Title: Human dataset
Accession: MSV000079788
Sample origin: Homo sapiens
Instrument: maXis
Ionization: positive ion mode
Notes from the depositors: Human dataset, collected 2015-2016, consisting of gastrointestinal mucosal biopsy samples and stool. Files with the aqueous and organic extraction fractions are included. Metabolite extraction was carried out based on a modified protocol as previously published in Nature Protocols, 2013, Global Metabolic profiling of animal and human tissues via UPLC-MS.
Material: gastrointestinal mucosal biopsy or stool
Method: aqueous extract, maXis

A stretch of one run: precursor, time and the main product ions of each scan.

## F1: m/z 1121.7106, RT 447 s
120.0806/73
129.1015/51
136.0754/87
183.1482/55
204.1343/71
217.0627/39
244.0924/56
284.1962/50
314.1170/64
315.1261/73
326.1697/100
429.1802/37
454.2279/56
525.2679/44
794.4028/96
907.4845/74
1020.5702/47
1091.6077/36

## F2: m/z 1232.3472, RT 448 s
120.0814/24
129.1031/21
136.0767/12
138.0548/13
143.0789/10
200.0989/13
212.1356/11
228.1317/10
363.1969/11
498.1496/9
571.1755/22
572.1792/12
613.1648/9
615.1656/100
616.1704/74
617.1747/17
712.8801/10
1232.3519/37

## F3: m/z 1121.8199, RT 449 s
120.0806/68
129.1021/55
136.0752/100
183.1471/75
204.1336/65
217.0627/39
242.1502/39
244.0922/40
314.1169/62
315.1303/53
326.1702/97
428.2099/47
454.2279/58
631.3353/58
794.4024/68
795.4024/37
907.4886/50
1020.5708/45

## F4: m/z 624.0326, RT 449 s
477.9876/5
540.0056/12
558.0146/4
622.0291/100

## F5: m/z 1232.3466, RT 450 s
59.9620/11
120.0812/24
129.1016/24
136.0765/18
159.0912/15
173.0909/11
186.1226/14
203.1015/11
287.1388/11
555.1537/12
581.2902/14
613.1763/11
615.1685/100
616.1715/59
617.1785/21
842.4403/13
967.8835/11
1232.3513/32

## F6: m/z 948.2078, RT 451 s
102.0547/23
110.0717/27
120.0810/70
129.1026/100
136.0750/100
157.0968/26
157.1332/31
159.0909/49
167.0783/25
169.0962/27
173.1280/25
183.1481/27
201.1203/35
217.0942/20
254.1486/25
258.1065/33
326.1731/20
616.1768/28

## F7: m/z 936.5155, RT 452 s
110.0704/25
115.0861/21
120.0808/100
129.1027/70
136.0757/50
155.0816/18
157.1339/22
159.0897/38
173.0905/20
186.1249/18
201.1237/30
203.1004/22
211.1451/21
217.0947/21
229.1156/18
231.0989/27
616.1750/42
617.1786/21

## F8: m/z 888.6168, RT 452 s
102.0545/15
110.0706/30
120.0806/67
129.1018/71
136.0748/100
157.1339/20
159.0893/68
167.0802/16
173.0918/20
173.1287/19
183.1487/16
185.0937/15
185.1285/23
185.1651/15
197.1259/17
201.1229/17
213.0845/19
616.1718/20

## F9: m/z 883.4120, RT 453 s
110.0712/51
120.0810/75
129.1028/100
136.0752/65
159.0900/42
167.0816/19
173.1269/37
183.1493/21
185.0896/28
185.1277/20
197.1283/21
201.1269/23
212.1040/19
215.1373/22
230.1127/22
237.1368/19
313.1861/21
616.1733/23

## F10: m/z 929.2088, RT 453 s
101.0726/21
110.0714/57
120.0807/93
129.1017/48
130.0661/25
136.0751/100
157.0964/18
159.0908/41
173.1299/17
185.1660/18
201.1219/21
211.1452/21
215.1379/18
235.1116/26
240.1346/20
257.1251/19
430.1422/19
616.1703/21

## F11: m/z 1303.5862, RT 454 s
120.0795/49
129.1022/100
130.0669/33
132.0829/25
136.0744/76
159.0893/44
169.0932/51
183.1494/41
189.1223/38
201.1233/46
203.0975/26
226.1172/29
235.1047/30
274.0904/26
487.2163/29
616.1794/42
617.1802/30
631.8237/30

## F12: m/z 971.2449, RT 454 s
110.0706/63
120.0816/59
129.1014/100
136.0748/67
143.1156/22
155.0792/23
159.0911/49
169.0961/21
173.0912/28
173.1292/22
186.1221/21
187.1084/20
200.1021/38
201.1216/26
226.1182/20
228.1339/27
258.1077/22
616.1763/34

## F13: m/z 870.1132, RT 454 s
104.0528/26
110.0712/38
120.0809/100
129.1021/90
136.0756/91
159.0912/29
169.0937/19
171.1150/22
173.1282/22
185.0915/25
197.1273/19
201.1252/39
226.1190/22
235.1077/17
240.1342/21
242.1485/20
243.1418/17
616.1688/20

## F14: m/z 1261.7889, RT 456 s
110.0701/40
120.0807/100
129.1033/44
136.0762/58
183.1494/54
204.1328/47
244.0885/44
298.1301/30
314.1140/49
315.1279/31
326.1709/62
429.1777/30
454.2222/35
616.1771/37
631.3361/32
741.3273/30
794.4016/62
907.4835/50

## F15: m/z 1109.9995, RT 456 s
110.0717/47
120.0806/50
129.1027/100
136.0762/96
159.0898/87
186.0888/27
200.1026/27
201.1228/25
215.1419/30
226.1190/33
244.0969/33
273.1347/25
304.1326/31
343.1591/27
616.1780/37
651.9980/26
708.7045/26
912.9553/35

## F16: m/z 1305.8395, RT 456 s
104.0535/42
110.0693/68
120.0825/100
126.0531/37
129.1008/50
130.0479/36
136.0758/89
159.0900/54
213.0815/48
215.0839/38
233.0919/42
241.0780/36
284.1233/47
344.1265/64
345.1290/43
362.1390/71
364.1476/36
616.1762/60

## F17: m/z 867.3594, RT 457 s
104.0525/19
120.0809/100
129.1022/57
187.1067/18
189.0690/14
199.1801/11
215.1380/15
217.1360/16
219.1477/31
229.1184/13
233.1645/14
235.1066/17
247.1435/30
302.1490/18
344.1279/15
362.1376/12
364.1489/17
388.2533/14

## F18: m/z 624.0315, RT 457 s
477.9880/5
540.0043/14
558.0148/4
622.0289/100

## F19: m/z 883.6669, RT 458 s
110.0703/27
120.0807/94
129.1014/100
130.0640/18
136.0764/51
159.0908/31
173.1289/22
200.1417/19
201.1219/28
213.0886/29
215.1395/20
216.0998/18
217.0797/18
229.1165/20
243.1344/19
249.1230/19
288.1424/18
617.1750/21

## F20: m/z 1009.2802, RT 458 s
120.0812/100
129.1007/78
136.0742/67
159.0938/22
171.1140/23
183.1474/40
213.1555/19
216.1314/25
242.1857/26
284.1956/22
314.1144/19
315.1288/21
428.2106/19
454.2244/23
616.1724/35
617.1779/19
794.4013/27
907.4800/22

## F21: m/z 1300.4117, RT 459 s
120.0810/65
160.0776/36
205.0993/54
213.0872/29
215.0853/65
231.0961/52
233.0961/58
247.1438/26
260.1065/29
344.1260/63
344.1809/22
362.1352/100
473.2235/34
475.2232/69
476.2233/22
604.2627/36
758.3400/24
969.5270/27

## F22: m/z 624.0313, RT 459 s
393.9691/5
477.9872/5
540.0051/14
558.0158/4
622.0291/100

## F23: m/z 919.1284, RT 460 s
110.0710/21
120.0806/82
129.1022/85
136.0754/100
157.1326/16
169.0974/30
171.1127/18
173.1258/16
187.1097/15
213.0866/20
217.1342/15
229.0794/16
230.1149/16
244.0938/19
284.1963/18
315.1282/19
326.1688/18
328.1115/16

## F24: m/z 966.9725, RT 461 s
110.0711/41
120.0806/95
129.1021/100
136.0759/84
159.0898/22
185.1288/20
187.0677/19
187.1096/23
201.1221/24
217.1371/22
229.0834/28
229.1188/20
240.1328/22
244.1299/21
246.1072/22
300.1582/19
357.1387/25
428.1734/21

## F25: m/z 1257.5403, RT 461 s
110.0742/34
120.0793/45
129.1012/100
136.0745/86
189.1187/47
201.1237/49
211.1461/37
213.1567/40
217.0804/38
226.1149/41
249.1609/35
284.1234/40
326.1697/37
343.1995/38
616.1768/38
649.8487/32
874.7775/33
907.4849/34

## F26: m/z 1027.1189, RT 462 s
102.0528/35
120.0803/100
129.1016/97
136.0753/80
159.0905/65
167.0812/39
173.1280/37
185.1627/27
187.1071/24
201.1193/29
213.0855/28
217.1001/28
229.0807/24
229.1236/27
230.1117/27
431.1844/31
508.7701/24
616.1743/24

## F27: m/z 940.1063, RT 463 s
102.0549/28
104.0523/24
110.0709/25
120.0807/94
126.0547/26
129.1027/85
136.0756/42
213.0848/27
215.1393/42
243.1348/25
247.1440/27
255.0965/100
260.1095/24
273.1086/51
386.1912/41
598.2684/25
669.3088/25
919.4902/28

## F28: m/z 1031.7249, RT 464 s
120.0808/78
129.1023/20
145.0972/21
189.0697/23
215.1381/22
235.1073/19
243.1333/19
255.0967/100
273.1078/60
302.1486/19
320.1090/20
358.1961/25
386.1917/65
515.2339/37
598.2715/29
616.2805/22
669.3066/41
919.9866/22

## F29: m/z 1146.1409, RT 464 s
102.0546/19
120.0807/42
215.1385/19
243.1326/31
255.0969/100
273.1072/87
358.1960/24
386.1915/88
387.1943/21
515.2335/51
598.2702/39
616.2797/31
669.3071/68
670.3093/24
919.4802/18
1042.5515/20
1043.0526/23
1092.5857/19

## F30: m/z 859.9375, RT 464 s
102.0547/14
120.0808/100
129.1016/39
187.1078/13
189.0700/13
215.1380/18
219.1490/35
233.1640/14
235.1069/23
243.1340/15
247.1434/21
255.0970/64
273.1075/27
302.1503/16
386.1910/32
598.2702/15
669.3066/21
791.9057/14

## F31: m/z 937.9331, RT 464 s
120.0809/100
126.0551/18
129.1021/34
189.0695/18
215.1379/25
219.1488/26
235.1074/23
247.1428/36
255.0975/85
273.1076/53
302.1500/21
364.1492/18
386.1914/48
515.2322/19
598.2688/17
669.3058/33
919.4832/23
919.9858/23

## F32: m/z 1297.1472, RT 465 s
102.0560/19
120.0807/36
126.0550/40
129.1013/48
215.1388/18
243.1340/28
255.0972/86
260.1049/19
273.1069/73
358.1982/35
372.1704/27
386.1922/100
387.1951/30
515.2330/41
598.2727/33
669.3065/52
670.3097/30
687.3164/23

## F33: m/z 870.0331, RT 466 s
110.0702/28
120.0810/100
129.1013/87
136.0750/70
159.0916/31
168.0630/23
189.0673/19
201.1242/35
217.1363/18
219.1486/25
243.1358/27
247.1407/22
255.0959/44
256.1646/21
273.1069/23
386.1902/22
399.2147/18
515.2313/18

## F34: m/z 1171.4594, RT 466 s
120.0802/54
129.1028/64
138.0544/82
171.1115/44
175.0894/33
186.0739/36
201.1274/46
204.0864/100
214.1218/33
217.1334/49
242.1496/57
248.1464/37
255.0920/56
272.0787/36
358.1942/49
366.1383/34
616.2816/36
669.3152/37

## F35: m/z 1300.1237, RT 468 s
102.0543/36
110.0697/49
120.0795/36
126.0537/39
129.1001/50
136.0760/31
243.1322/55
255.0947/89
273.1034/85
326.1628/41
372.1741/38
386.1886/83
515.2286/67
598.2635/52
616.2755/37
669.3016/100
670.2958/42
687.3076/31

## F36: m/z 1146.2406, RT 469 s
120.0795/57
126.0527/19
243.1314/28
247.1408/18
255.0946/100
273.1050/63
358.1926/26
364.1469/18
386.1878/76
387.1917/18
515.2281/48
598.2638/28
616.2755/19
669.3026/42
670.3040/18
687.3126/17
919.4728/18
1043.0446/17

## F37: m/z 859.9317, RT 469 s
102.0535/21
104.0517/13
120.0796/100
121.0815/15
129.1005/42
187.1054/14
215.1359/25
219.1468/30
233.1631/14
235.1035/17
243.1310/16
247.1409/24
255.0948/54
273.1053/31
302.1456/18
332.1191/14
364.1468/14
386.1889/27

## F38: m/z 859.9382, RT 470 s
102.0552/21
120.0806/100
121.0841/19
126.0552/16
129.1020/58
136.0750/18
187.1076/16
213.0867/27
215.1380/19
217.0821/18
219.1472/30
235.1089/31
247.1431/31
255.0965/44
273.1077/30
302.1496/22
386.1925/27
669.3048/21

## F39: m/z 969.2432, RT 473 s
102.0555/27
120.0808/100
129.1017/97
130.0671/26
130.1042/17
136.0755/51
159.0921/32
169.1367/19
171.1100/25
200.1403/18
201.1227/22
215.1402/18
228.1318/18
230.0754/24
233.1288/18
233.1646/17
240.1394/20
267.1103/18

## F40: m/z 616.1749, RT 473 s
186.1020/2
498.1503/5
499.1574/2
540.0083/2
543.1419/3
544.1686/3
555.1628/3
556.1684/3
557.1642/47
558.1643/21
559.1652/6
560.1671/2
614.1848/11
616.1754/100

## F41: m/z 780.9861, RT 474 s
102.0533/14
110.0712/26
120.0808/70
121.0832/15
129.1018/100
130.0650/33
132.0814/15
136.0755/44
137.0794/13
141.1020/14
159.0919/47
169.1310/14
170.0573/14
195.1126/14
201.1238/18
217.0822/17
240.1323/25
323.1743/14

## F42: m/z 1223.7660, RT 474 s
101.0718/14
120.0805/39
129.1019/46
130.0667/16
130.1026/14
136.0750/43
141.1003/14
159.0905/32
169.0959/37
183.1466/17
201.1238/16
213.1205/19
270.1403/18
276.1673/15
288.1548/100
289.1585/25
398.2042/19
440.2114/35

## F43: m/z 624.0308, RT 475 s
477.9884/5
540.0056/12
558.0165/6
622.0287/100

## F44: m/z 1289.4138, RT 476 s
129.1003/24
213.1577/19
215.1382/19
217.0787/26
243.1340/20
255.0988/62
273.1093/60
274.1103/28
284.1230/21
302.1455/19
358.1968/19
386.1919/100
515.2360/27
598.2689/48
669.3041/38
670.3104/28
970.5260/23
1092.5952/19

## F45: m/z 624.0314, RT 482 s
477.9888/5
540.0050/14
558.0151/5
622.0289/100

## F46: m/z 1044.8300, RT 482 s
110.0719/24
120.0797/100
129.1022/74
213.0873/50
217.0833/28
219.1524/27
231.0966/37
235.1074/31
243.1314/36
247.1410/40
257.0969/66
284.1220/27
317.2165/24
344.1804/41
386.1367/73
404.1485/60
517.2309/37
920.4869/30

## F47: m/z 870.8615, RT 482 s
110.0717/32
120.0802/100
129.1017/75
130.0646/22
136.0757/34
159.0916/30
185.1641/25
203.1052/20
213.0839/30
217.0805/21
219.1487/34
231.0954/29
235.1065/25
247.1420/33
302.1542/29
386.1375/28
404.1479/40
791.9084/23

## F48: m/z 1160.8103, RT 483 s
110.0707/33
120.0805/72
129.1023/86
136.0757/36
146.0652/36
213.0872/52
231.0956/70
243.1350/40
247.1419/36
257.0912/38
275.1042/41
386.1365/85
387.1410/52
404.1483/100
517.2348/51
800.3507/40
801.3523/33
818.3518/46

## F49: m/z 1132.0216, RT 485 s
102.0543/29
120.0807/100
129.1015/48
136.0757/44
204.0843/26
230.1159/27
235.1035/32
243.1293/56
255.0984/61
260.1094/25
273.1077/68
290.1263/24
302.1549/31
372.1869/24
386.1902/72
515.2335/24
598.2709/43
669.3117/68

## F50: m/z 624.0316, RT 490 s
393.9694/4
477.9878/5
540.0054/11
558.0156/4
622.0290/100

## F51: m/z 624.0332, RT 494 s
393.9703/4
477.9890/6
540.0049/15
558.0153/5
622.0291/100

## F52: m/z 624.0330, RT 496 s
477.9883/6
540.0057/14
558.0157/4
622.0294/100

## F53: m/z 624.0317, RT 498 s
455.9873/4
475.9916/5
477.9890/6
540.0054/14
558.0162/5
622.0294/100

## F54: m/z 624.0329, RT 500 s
477.9880/6
540.0051/14
558.0142/4
622.0291/100

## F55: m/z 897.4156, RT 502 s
103.0522/28
120.0794/63
129.0677/26
129.1019/100
130.0650/42
136.0760/60
159.0905/56
183.1108/26
184.0709/29
185.0889/33
187.0665/30
187.0886/26
215.1367/28
226.1199/35
235.1217/28
243.1247/35
244.0927/51
258.1153/29

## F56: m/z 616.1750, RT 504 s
141.1044/8
220.9272/8
243.0903/8
250.7364/8
251.1017/8
279.9981/8
306.9788/7
337.2761/9
406.0615/8
463.0833/8
512.1958/8
516.3102/10
557.1591/58
558.1667/11
559.1644/9
597.9087/8
614.1756/12
616.1759/100

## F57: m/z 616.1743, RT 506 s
101.1076/10
122.0965/8
185.0945/8
213.0827/11
220.0329/7
317.3780/8
337.2659/9
435.1942/8
473.1946/8
498.1432/10
502.3286/8
540.0057/11
543.1437/10
555.1882/8
557.1603/53
558.1608/22
614.1795/25
616.1750/100

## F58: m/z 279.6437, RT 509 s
104.1057/31
112.9890/34
118.9200/13
124.9977/45
136.9291/54
139.0284/12
154.9395/19
162.9445/29
180.9549/31
181.0231/16
184.0708/100
185.0760/13
192.9532/35
198.9652/19
210.9639/12
228.9713/14
240.1036/16
246.9836/13

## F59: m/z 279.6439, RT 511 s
104.1061/37
112.9888/65
118.9191/26
124.9982/35
135.9221/15
136.9289/42
139.0281/22
149.0224/26
154.9388/17
162.9457/39
172.9547/18
180.9534/49
181.0265/29
184.0723/100
192.9559/44
198.9660/23
207.9994/20
210.9665/32

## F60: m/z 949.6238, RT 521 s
104.1067/9
184.0726/27
478.3273/5
496.3388/100
497.3418/28
498.3447/4

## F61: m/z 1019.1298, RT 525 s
104.1072/58
110.0709/9
120.0803/8
129.1005/9
136.0753/9
159.0906/9
184.0725/73
378.9848/12
459.2461/18
460.2507/10
478.3268/8
496.3389/100
497.3403/34
518.3204/44
519.3214/32
520.3270/18
522.3535/15
1015.6483/8

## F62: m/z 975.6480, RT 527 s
104.1076/16
120.0837/5
129.1030/6
136.0766/5
184.0757/34
313.2812/5
459.2529/6
478.3325/6
496.3438/100
497.3466/31
498.3540/4

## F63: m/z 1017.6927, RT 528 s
104.1082/16
136.0776/4
184.0746/100
185.0784/8
459.2506/8
478.3322/8
496.3413/69
497.3464/18
518.3247/15
519.3298/12
520.3317/5
522.3572/48
523.3616/14
1017.6950/15

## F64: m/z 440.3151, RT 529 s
155.0115/15
178.8139/7
184.2020/7
192.9502/7
202.8967/7
240.1024/9
266.2850/100
266.3252/7
267.2889/28
268.3093/7
284.2956/7
285.2981/18
314.0394/9
331.2262/7
365.2624/9
398.2875/7
420.2874/14
438.3029/16

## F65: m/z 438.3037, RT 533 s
155.0118/6
266.2874/100
267.2900/17
284.2977/21
285.3001/4
364.2639/6
420.2910/5
438.3020/7

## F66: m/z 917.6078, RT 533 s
155.0116/8
198.0535/4
216.0638/5
266.2859/13
267.2908/5
284.2975/8
308.2978/9
339.2923/100
340.2966/24
364.2633/4
419.2608/12
420.2918/9
438.3027/60
439.3052/13
462.3019/24
463.3062/6
480.3130/98
481.3156/20

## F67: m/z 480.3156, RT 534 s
184.0753/4
265.2546/4
308.2978/16
339.2935/100
340.2963/18

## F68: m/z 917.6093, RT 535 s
129.1056/4
155.0116/5
266.2878/15
267.2857/5
284.2973/9
308.2973/6
339.2917/100
340.2964/21
341.2999/4
419.2620/5
420.2899/7
438.3036/57
439.3084/12
462.3020/19
463.3030/7
480.3135/69
481.3178/20
522.3596/5

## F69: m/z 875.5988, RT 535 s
110.0709/5
120.0830/7
129.1027/7
136.0764/5
184.0745/4
226.1609/4
266.2868/34
284.2960/21
285.3022/7
364.2673/8
395.2539/5
420.2911/13
421.2932/8
438.3028/100
439.3050/26
440.3092/6
485.2690/5
544.3346/5

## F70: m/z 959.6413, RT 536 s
104.1071/10
184.0727/27
339.2885/5
504.3441/6
522.3551/100
523.3580/30
524.3604/6

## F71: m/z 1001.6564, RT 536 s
104.1066/10
184.0733/19
480.3442/13
504.3416/4
522.3549/100
523.3569/29
524.3588/4

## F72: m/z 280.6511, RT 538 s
95.0834/18
104.1060/49
107.0835/14
112.9892/35
118.9208/43
121.1074/14
124.9996/32
136.9301/47
139.0284/18
154.9401/32
162.9459/36
166.0634/18
172.9515/17
180.9563/28
184.0705/100
192.9566/20
198.9635/27
210.9640/24

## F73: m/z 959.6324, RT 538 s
104.1056/13
184.0711/27
504.3416/5
522.3486/100
523.3521/30
524.3538/4

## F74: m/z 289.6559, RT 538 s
104.1047/52
124.9988/44
142.9983/26
146.9722/24
181.0231/36
184.0702/100
185.0757/24
196.9279/48
199.9357/41
206.9210/42
213.9473/28
214.9350/44
237.9886/66
252.9520/28
254.9510/29
256.0001/68
256.9960/30
259.0059/23
